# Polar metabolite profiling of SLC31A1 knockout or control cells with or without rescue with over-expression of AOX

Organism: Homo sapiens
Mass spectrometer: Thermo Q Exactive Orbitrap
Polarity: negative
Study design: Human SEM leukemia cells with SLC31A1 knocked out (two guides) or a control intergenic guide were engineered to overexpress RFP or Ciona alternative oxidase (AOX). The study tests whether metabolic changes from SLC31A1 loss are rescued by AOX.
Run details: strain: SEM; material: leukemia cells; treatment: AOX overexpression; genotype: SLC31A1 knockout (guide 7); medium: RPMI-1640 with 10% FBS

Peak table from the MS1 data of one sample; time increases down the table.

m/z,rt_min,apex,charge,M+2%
465.090,10.45,1.5e5,-,-
125.995,10.45,1.2e5,-,-
179.048,10.45,1.2e5,-,-
437.075,10.45,9.1e4,-,-
506.047,10.45,8.7e4,-,-
479.049,10.45,8.4e4,-,-
247.027,10.45,7.6e4,-,-
424.951,10.45,7.4e4,-,-
161.046,10.47,1.0e6,-,-
88.988,10.47,6.6e5,-,-
367.053,10.47,6.1e5,1,-
361.022,10.47,3.1e5,-,-
259.046,10.47,2.4e5,-,-
385.063,10.47,2.3e5,-,-
257.031,10.47,1.7e5,-,-
222.062,10.47,1.4e5,-,-
221.031,10.47,1.4e5,-,-
390.037,10.47,1.3e5,-,-
229.977,10.47,1.3e5,-,-
215.033,10.47,1.2e5,-,-
347.003,10.47,1.2e5,-,-
143.035,10.47,9.1e4,-,-
351.058,10.47,9.0e4,-,-
139.004,10.47,8.9e4,-,-
599.111,10.47,8.6e4,-,-
362.085,10.47,7.2e4,-,-
301.021,10.47,7.2e4,-,-
391.033,10.49,4.8e5,-,-
168.991,10.50,1.5e6,-,-
257.982,10.50,1.3e6,-,-
136.033,10.50,1.3e6,-,-
380.065,10.50,9.8e5,-,-
427.054,10.50,7.6e5,-,-
381.049,10.50,5.4e5,-,-
424.042,10.50,4.6e5,-,-
537.054,10.50,4.4e5,1,-
602.988,10.50,3.2e5,-,-
259.985,10.50,2.4e5,-,-
197.996,10.50,2.4e5,-,-
579.103,10.50,1.9e5,1,-
169.014,10.50,1.9e5,-,-
239.078,10.50,1.9e5,-,-
539.070,10.50,1.6e5,-,-
138.986,10.50,1.6e5,-,-
493.064,10.50,1.5e5,-,-
521.059,10.50,1.4e5,-,-
326.975,10.50,1.3e5,-,-
140.035,10.50,1.3e5,-,-
294.084,10.50,1.3e5,-,-
509.059,10.50,1.2e5,-,-
221.060,10.50,1.1e5,-,-
172.958,10.50,1.1e5,-,-
277.036,10.50,1.0e5,-,-
338.074,10.50,9.6e4,-,-
536.058,10.50,9.3e4,-,-
199.025,10.50,9.2e4,-,-
304.039,10.50,8.5e4,-,-
350.976,10.50,8.1e4,-,-
152.036,10.50,7.6e4,-,-
392.016,10.52,1.2e6,-,-
379.069,10.52,2.4e5,-,-
321.028,10.52,1.4e5,-,-
357.047,10.52,7.6e4,-,-
377.016,10.52,1.2e6,-,-
323.063,10.52,9.8e5,1,-
125.024,10.52,2.7e5,-,-
249.062,10.52,1.9e5,-,-
357.970,10.52,1.4e5,-,-
159.030,10.52,1.2e5,-,-
161.036,10.52,1.2e5,-,-
278.059,10.52,1.1e5,-,-
395.064,10.52,8.5e4,-,-
197.913,10.52,8.5e4,-,-
237.025,10.52,8.2e4,-,-
134.988,10.55,4.7e5,-,-
112.988,10.55,4.1e5,-,-
257.982,10.55,2.3e5,-,-
135.074,10.55,1.8e5,-,-
328.938,10.55,1.0e5,-,-
99.020,10.55,9.0e4,-,-
88.988,10.57,1.1e6,-,-
91.022,10.57,5.7e5,-,-
72.993,10.57,3.7e5,-,-
197.977,10.57,1.8e5,-,-
291.009,10.57,7.1e4,-,-
247.046,10.59,6.8e5,-,-
422.792,10.59,9.2e4,-,-
135.024,10.60,1.4e6,-,-
228.997,10.60,6.3e5,-,-
71.014,10.60,5.0e5,-,-
135.022,10.60,4.9e5,-,-
207.004,10.60,3.3e5,-,-
136.040,10.60,2.6e5,-,-
438.023,10.60,2.5e5,1,-
145.051,10.60,1.8e5,-,-
199.171,10.60,1.4e5,-,-
417.042,10.60,1.4e5,-,-
424.055,10.60,1.3e5,-,-
531.084,10.60,1.1e5,-,-
262.057,10.60,1.1e5,-,-
